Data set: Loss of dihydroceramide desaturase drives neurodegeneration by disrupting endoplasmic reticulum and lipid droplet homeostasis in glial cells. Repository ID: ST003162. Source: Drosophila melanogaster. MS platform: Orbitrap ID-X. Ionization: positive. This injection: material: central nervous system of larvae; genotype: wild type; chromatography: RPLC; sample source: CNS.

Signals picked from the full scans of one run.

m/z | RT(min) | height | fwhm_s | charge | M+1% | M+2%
764.606 | 10.01 | 1.6e5 | 7 | - | - | -
768.651 | 10.01 | 1.2e5 | 8 | - | - | -
759.650 | 10.01 | 1.2e5 | 7 | - | - | -
940.756 | 10.01 | 8.9e4 | 8 | - | - | -
1130.755 | 10.01 | 6.5e4 | 4 | 1 | 100 | 30
784.666 | 10.01 | 5.5e4 | 5 | 1 | 30 | 83
762.569 | 10.01 | 4.4e4 | 6 | - | - | -
390.882 | 10.02 | 3.2e5 | 9 | - | - | -
742.810 | 10.02 | 1.5e5 | 6 | - | - | -
741.640 | 10.02 | 1.4e5 | 6 | - | - | -
764.792 | 10.02 | 1.3e5 | 9 | - | - | -
902.808 | 10.02 | 1.3e5 | 7 | - | - | -
557.945 | 10.02 | 1.3e5 | 5 | 2 | 49 | -
932.538 | 10.02 | 1.2e5 | 7 | - | - | -
408.893 | 10.02 | 9.8e4 | 7 | - | - | -
557.249 | 10.02 | 8.1e4 | 9 | 1 | 37 | -
402.339 | 10.02 | 7.5e4 | 7 | 1 | 29 | -
918.774 | 10.02 | 7.2e4 | 5 | - | - | -
1100.753 | 10.02 | 7.0e4 | 9 | - | - | -
582.818 | 10.02 | 6.9e4 | 9 | - | - | -
431.909 | 10.02 | 6.9e4 | 8 | - | - | -
781.576 | 10.02 | 6.6e4 | 8 | 1 | 45 | -
818.566 | 10.02 | 5.9e4 | 7 | 1 | 54 | -
374.327 | 10.02 | 5.6e4 | 9 | - | - | -
780.191 | 10.02 | 4.8e4 | 5 | 1 | 58 | 45
1116.719 | 10.02 | 4.7e4 | 7 | - | - | -
528.899 | 10.02 | 2.6e5 | 7 | - | - | -
704.863 | 10.02 | 1.5e5 | 6 | - | - | -
427.290 | 10.02 | 8.2e4 | 8 | - | - | -
736.597 | 10.02 | 8.0e4 | 5 | 2 | 112 | -
880.827 | 10.02 | 7.0e4 | 6 | - | - | -
749.190 | 10.02 | 6.1e4 | 6 | 1 | 33 | -
1078.772 | 10.02 | 5.8e4 | 7 | - | - | -
589.198 | 10.02 | 4.9e4 | 8 | - | - | -
285.279 | 10.02 | 3.9e4 | 6 | - | - | -
557.443 | 10.04 | 1.8e5 | 5 | - | - | -
681.996 | 10.04 | 5.5e4 | 8 | 2 | 47 | -
726.845 | 10.06 | 3.0e5 | 9 | - | - | -
801.576 | 10.06 | 2.9e5 | 7 | 1 | 51 | -
931.534 | 10.06 | 2.4e5 | 7 | - | - | -
444.271 | 10.06 | 1.1e5 | 9 | 1 | 14 | -
460.258 | 10.06 | 5.1e4 | 9 | 1 | 24 | -
511.255 | 10.06 | 4.8e4 | 13 | 1 | 28 | -
376.342 | 10.06 | 2.7e5 | 6 | 1 | 24 | -
924.790 | 10.06 | 1.3e5 | 10 | 1 | 13 | -
210.134 | 10.06 | 1.3e5 | 11 | - | - | -
681.494 | 10.06 | 9.8e4 | 7 | 1 | 26 | -
198.953 | 10.06 | 8.0e4 | 25 | - | - | -
962.738 | 10.06 | 5.1e4 | 14 | - | - | -
771.172 | 10.06 | 5.0e4 | 13 | 1 | 37 | -
1122.735 | 10.06 | 4.7e4 | 14 | - | - | -
372.311 | 10.06 | 4.4e4 | 9 | - | - | -
450.940 | 10.06 | 4.2e4 | 9 | - | - | -
1314.664 | 10.06 | 4.0e4 | 5 | - | - | -
785.598 | 10.06 | 4.0e4 | 6 | - | - | -
788.660 | 10.07 | 5.6e4 | 8 | 1 | 26 | -
622.444 | 10.10 | 1.8e5 | 7 | 1 | 35 | 8
769.671 | 10.10 | 1.1e5 | 4 | - | - | -
783.663 | 10.10 | 9.7e4 | 11 | - | - | -
787.682 | 10.10 | 8.8e4 | 5 | - | - | -
601.225 | 10.10 | 8.0e4 | 7 | 1 | 20 | -
953.516 | 10.10 | 5.6e4 | 11 | - | - | -
793.154 | 10.10 | 5.1e4 | 15 | - | - | -
595.208 | 10.11 | 1.4e5 | 15 | 1 | 28 | -
404.373 | 10.11 | 6.6e4 | 13 | 1 | 20 | -
659.481 | 10.15 | 1.3e5 | 6 | 2 | 80 | -
530.348 | 10.15 | 7.2e4 | 7 | 1 | 35 | -
460.269 | 10.15 | 6.8e4 | 7 | 1 | 31 | -
1086.729 | 10.18 | 8.1e4 | 6 | 1 | 83 | 24
552.382 | 10.19 | 5.5e4 | 5 | 2 | 63 | -
637.468 | 10.21 | 1.6e5 | 6 | 2 | 69 | -
638.472 | 10.24 | 4.8e4 | 7 | - | - | -
368.425 | 10.25 | 4.6e4 | 19 | 1 | 26 | -
615.455 | 10.31 | 1.7e5 | 7 | 2 | 69 | -
1212.876 | 10.31 | 4.2e4 | 6 | 1 | 72 | 30
968.754 | 10.32 | 5.1e4 | 108 | - | - | -
271.917 | 10.33 | 2.6e5 | 32 | - | - | -
289.928 | 10.33 | 5.6e4 | 18 | - | - | -
1042.703 | 10.37 | 8.2e4 | 7 | 1 | 70 | 22
593.442 | 10.40 | 1.8e5 | 6 | 2 | 65 | -
1168.850 | 10.40 | 6.2e4 | 6 | 1 | 62 | 26
571.429 | 10.50 | 1.6e5 | 7 | 2 | 66 | -
1124.824 | 10.50 | 7.8e4 | 6 | 1 | 52 | 21
998.677 | 10.56 | 8.6e4 | 6 | 1 | 58 | 32
549.416 | 10.59 | 1.4e5 | 6 | 2 | 64 | -
1080.797 | 10.59 | 8.7e4 | 6 | 1 | 64 | 23
255.945 | 10.63 | 1.4e5 | 190 | - | - | -
655.206 | 10.66 | 7.7e4 | 6 | - | - | -
371.101 | 10.66 | 6.6e4 | 6 | 1 | 28 | 13
355.070 | 10.66 | 4.0e4 | 6 | 1 | 22 | -
1037.775 | 10.69 | 5.3e4 | 6 | - | - | -
527.403 | 10.71 | 1.3e5 | 6 | 2 | 58 | -
1036.771 | 10.71 | 9.1e4 | 6 | - | - | -
954.651 | 10.74 | 7.9e4 | 6 | 1 | 59 | 19
992.745 | 10.79 | 1.4e5 | 6 | 1 | 54 | 17
505.390 | 10.80 | 1.1e5 | 6 | 2 | 54 | -
483.377 | 10.90 | 5.4e4 | 6 | 2 | 50 | -
948.719 | 10.92 | 1.5e5 | 6 | 1 | 50 | 14
362.298 | 10.92 | 9.9e4 | 9 | 2 | 47 | -
759.565 | 10.92 | 4.2e4 | 8 | 1 | 46 | 32
723.588 | 10.93 | 2.1e5 | 9 | 1 | 55 | 13
910.625 | 10.96 | 6.7e4 | 6 | 1 | 57 | 14
904.693 | 11.03 | 1.5e5 | 6 | 1 | 57 | -
253.239 | 11.06 | 8.3e4 | 12 | 1 | 13 | -
792.791 | 11.11 | 8.6e4 | 150 | - | - | -
277.927 | 11.11 | 5.0e4 | 217 | - | - | -
830.738 | 11.11 | 4.2e4 | 145 | - | - | -
860.667 | 11.15 | 1.9e5 | 6 | 1 | 47 | 17
225.207 | 11.15 | 1.2e5 | 16 | 1 | 14 | -
873.532 | 11.16 | 3.9e4 | 6 | 1 | 46 | -
872.528 | 11.18 | 8.4e4 | 6 | - | - | -
866.599 | 11.18 | 5.0e4 | 6 | 1 | 51 | 20
412.864 | 11.21 | 1.5e5 | 364 | - | - | -
434.846 | 11.25 | 1.2e5 | 204 | - | - | -
632.792 | 11.25 | 7.3e4 | 175 | - | - | -
816.641 | 11.30 | 1.6e5 | 7 | 1 | 48 | 14
616.827 | 11.30 | 1.4e5 | 178 | - | - | -
802.463 | 11.36 | 5.9e4 | 6 | 1 | 53 | -
772.615 | 11.41 | 1.3e5 | 6 | 1 | 46 | 14
568.427 | 11.53 | 7.6e4 | 7 | 1 | 45 | 10
728.588 | 11.54 | 1.2e5 | 7 | 1 | 41 | 10
814.773 | 11.58 | 5.7e4 | 175 | - | - | -
822.513 | 11.60 | 5.9e4 | 6 | 1 | 48 | 14
512.467 | 11.65 | 5.6e4 | 7 | 1 | 40 | -
950.635 | 11.68 | 1.6e5 | 6 | 1 | 67 | 24
978.666 | 11.68 | 7.9e4 | 6 | 1 | 68 | 28
568.192 | 11.68 | 1.5e5 | 5 | 1 | 45 | 25
684.562 | 11.69 | 1.1e5 | 6 | 1 | 37 | -
568.427 | 11.72 | 6.6e4 | 7 | 1 | 43 | 13
836.755 | 11.78 | 3.9e4 | 172 | - | - | -
362.298 | 11.79 | 5.1e4 | 7 | - | - | -
650.476 | 11.79 | 4.1e4 | 6 | 1 | 35 | -
723.588 | 11.83 | 1.8e5 | 9 | 1 | 44 | 13
605.465 | 11.83 | 1.6e5 | 6 | 1 | 33 | 8
584.452 | 11.83 | 1.2e5 | 7 | 1 | 38 | 9
640.536 | 11.86 | 7.2e4 | 7 | 1 | 42 | -
665.348 | 11.91 | 1.3e5 | 6 | 1 | 29 | -
643.293 | 11.91 | 1.2e5 | 5 | 1 | 34 | 9
853.484 | 11.91 | 9.3e4 | 6 | 1 | 64 | -
530.348 | 11.91 | 7.0e4 | 10 | 1 | 35 | -
850.535 | 11.91 | 6.6e4 | 6 | 1 | 24 | -
679.364 | 11.91 | 1.1e5 | 6 | 1 | 44 | 14
571.472 | 11.91 | 8.5e4 | 7 | 1 | 46 | -
831.502 | 11.93 | 9.8e4 | 7 | 1 | 71 | -
876.560 | 11.93 | 6.3e4 | 6 | 1 | 51 | 20
638.809 | 11.98 | 8.9e4 | 197 | - | - | -
434.855 | 11.98 | 4.8e4 | 204 | - | - | -
542.432 | 12.05 | 7.5e4 | 7 | - | - | -
654.774 | 12.05 | 5.6e4 | 187 | - | - | -
596.510 | 12.05 | 5.3e4 | 7 | - | - | -
339.345 | 12.07 | 4.3e4 | 21 | - | - | -
756.481 | 12.10 | 3.0e5 | 7 | 1 | 49 | 12
778.463 | 12.10 | 3.9e4 | 7 | 1 | 41 | -
676.491 | 12.12 | 9.9e4 | 9 | 1 | 39 | -
597.488 | 12.33 | 5.8e4 | 6 | 1 | 49 | 10
879.499 | 12.33 | 6.0e4 | 6 | 1 | 50 | 18
857.517 | 12.33 | 5.2e4 | 6 | 1 | 60 | 19
902.575 | 12.33 | 5.1e4 | 6 | 1 | 57 | 16
253.239 | 12.41 | 4.7e4 | 15 | 1 | 16 | -
760.512 | 12.50 | 4.3e4 | 6 | 1 | 47 | -
804.479 | 12.51 | 1.2e5 | 6 | 1 | 49 | 14
980.442 | 12.53 | 4.2e4 | 6 | 1 | 43 | -
826.461 | 12.53 | 3.9e4 | 6 | - | - | -
225.207 | 12.55 | 6.7e4 | 21 | 1 | 14 | -
676.491 | 12.56 | 6.3e4 | 8 | 1 | 38 | -
702.507 | 12.61 | 1.2e5 | 8 | 1 | 52 | -
824.528 | 12.63 | 1.8e5 | 11 | 1 | 41 | 10
547.472 | 12.63 | 6.1e4 | 7 | 1 | 32 | -
807.502 | 12.63 | 4.7e4 | 11 | - | - | -
829.484 | 12.63 | 4.4e4 | 10 | 1 | 46 | -
730.245 | 12.65 | 3.1e5 | 6 | 1 | 67 | 43
729.224 | 12.65 | 1.7e5 | 6 | 1 | 59 | 39
778.538 | 12.70 | 1.3e5 | 7 | 1 | 49 | 15
764.546 | 12.74 | 4.4e4 | 5 | 1 | 52 | 15
722.500 | 12.75 | 4.8e4 | 6 | - | - | -
456.828 | 12.77 | 6.8e4 | 200 | - | - | -
440.863 | 12.82 | 2.3e5 | 205 | - | - | -
242.917 | 12.82 | 2.1e5 | 211 | - | - | -
732.481 | 12.82 | 1.9e5 | 6 | 1 | 40 | 15
462.845 | 12.82 | 1.1e5 | 165 | - | - | -
327.895 | 12.82 | 8.1e4 | 101 | - | - | -
660.791 | 12.82 | 5.2e4 | 172 | - | - | -
676.756 | 12.82 | 4.1e4 | 151 | - | - | -
224.907 | 12.82 | 5.0e4 | 154 | - | - | -
702.507 | 12.86 | 1.4e5 | 8 | 1 | 52 | -
541.806 | 12.86 | 4.2e4 | 150 | - | - | -
547.823 | 12.94 | 4.3e4 | 71 | - | - | -
264.899 | 12.95 | 6.4e4 | 172 | - | - | -
412.873 | 12.95 | 4.0e4 | 189 | - | - | -
503.377 | 13.04 | 2.5e5 | 5 | 1 | 24 | -
833.517 | 13.04 | 2.0e5 | 6 | 1 | 50 | 13
573.488 | 13.04 | 2.0e5 | 6 | 1 | 37 | 8
855.499 | 13.04 | 1.9e5 | 7 | 1 | 44 | 15
590.481 | 13.04 | 1.4e5 | 5 | 1 | 35 | 10
548.434 | 13.04 | 1.3e5 | 5 | 1 | 31 | -
878.575 | 13.04 | 1.2e5 | 7 | 1 | 55 | 16
604.497 | 13.04 | 9.9e4 | 5 | 1 | 32 | -
955.569 | 13.04 | 7.7e4 | 6 | 1 | 78 | 26
961.651 | 13.04 | 7.1e4 | 5 | - | - | -
939.595 | 13.04 | 7.0e4 | 5 | 1 | 68 | 28
